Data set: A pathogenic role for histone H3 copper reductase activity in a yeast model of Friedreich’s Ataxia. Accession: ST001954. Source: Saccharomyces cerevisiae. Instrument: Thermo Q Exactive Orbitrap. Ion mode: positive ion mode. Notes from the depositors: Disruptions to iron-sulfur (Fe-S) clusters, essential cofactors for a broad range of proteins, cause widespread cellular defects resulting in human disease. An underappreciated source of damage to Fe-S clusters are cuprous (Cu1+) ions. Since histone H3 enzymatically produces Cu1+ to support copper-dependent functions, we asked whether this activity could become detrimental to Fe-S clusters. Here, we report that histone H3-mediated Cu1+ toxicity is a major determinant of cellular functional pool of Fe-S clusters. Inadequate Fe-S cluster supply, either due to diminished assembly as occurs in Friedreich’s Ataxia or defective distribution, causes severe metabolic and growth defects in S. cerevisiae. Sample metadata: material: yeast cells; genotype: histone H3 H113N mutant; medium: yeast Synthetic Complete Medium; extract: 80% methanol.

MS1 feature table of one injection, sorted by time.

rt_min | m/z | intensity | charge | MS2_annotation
1.47 | 638.3371 | 2.8e7 | 1 |
1.47 | 654.3320 | 2.3e7 | 1 |
1.47 | 548.3008 | 1.9e7 | 1 |
1.47 | 716.5224 | 5.8e6 | 1 |
1.47 | 531.2743 | 4.6e6 | 1 |
1.47 | 920.4054 | 4.1e6 | 1 |
1.47 | 582.5093 | 3.1e6 | 1 |
1.47 | 934.6404 | 3.0e6 | 1 |
1.47 | 621.3095 | 2.8e6 | 1 |
1.47 | 670.4678 | 1.9e6 | 1 |
1.47 | 547.4579 | 1.8e6 | 1 |
1.47 | 744.5540 | 1.8e6 | 1 |
1.47 | 70.9258 | 1.6e6 | - |
1.47 | 680.4805 | 1.6e6 | 1 |
1.52 | 730.5380 | 5.7e7 | 1 | PC 32:2, C40H76NO8P [M+H]+
1.52 | 758.5694 | 2.5e7 | 1 | PC 34:2, C42H80NO8P [M+H]+
1.52 | 590.2068 | 1.3e7 | 1 |
1.52 | 338.3416 | 9.1e6 | 1 |
1.52 | 714.6054 | 4.8e6 | 1 |
1.52 | 688.4914 | 4.0e6 | 1 |
1.52 | 81.1702 | 3.5e6 | - |
1.52 | 393.3072 | 3.1e6 | 1 |
1.52 | 704.5222 | 2.4e6 | 1 |
1.52 | 592.2234 | 2.1e6 | 1 |
1.52 | 573.1791 | 1.6e6 | 1 |
1.52 | 226.1803 | 1.6e6 | - |
1.56 | 393.2858 | 9.5e8 | 1 |
1.56 | 768.5382 | 1.3e8 | 1 |
1.56 | 376.2589 | 1.1e8 | 1 | C21H34N3O3+
1.56 | 528.2512 | 9.9e6 | 1 |
1.56 | 422.3477 | 9.8e6 | 1 | C22H48NO6+
1.56 | 85.3924 | 7.9e6 | - |
1.56 | 390.3218 | 7.7e6 | 1 | C21H44NO5+
1.56 | 511.2244 | 7.7e6 | 1 |
1.56 | 751.5113 | 5.8e6 | 1 |
1.56 | 450.3789 | 3.7e6 | 1 |
1.56 | 393.0777 | 3.7e6 | 1 |
1.56 | 85.5039 | 3.5e6 | - |
1.56 | 826.5436 | 2.6e6 | 1 |
1.56 | 676.4917 | 2.2e6 | 1 |
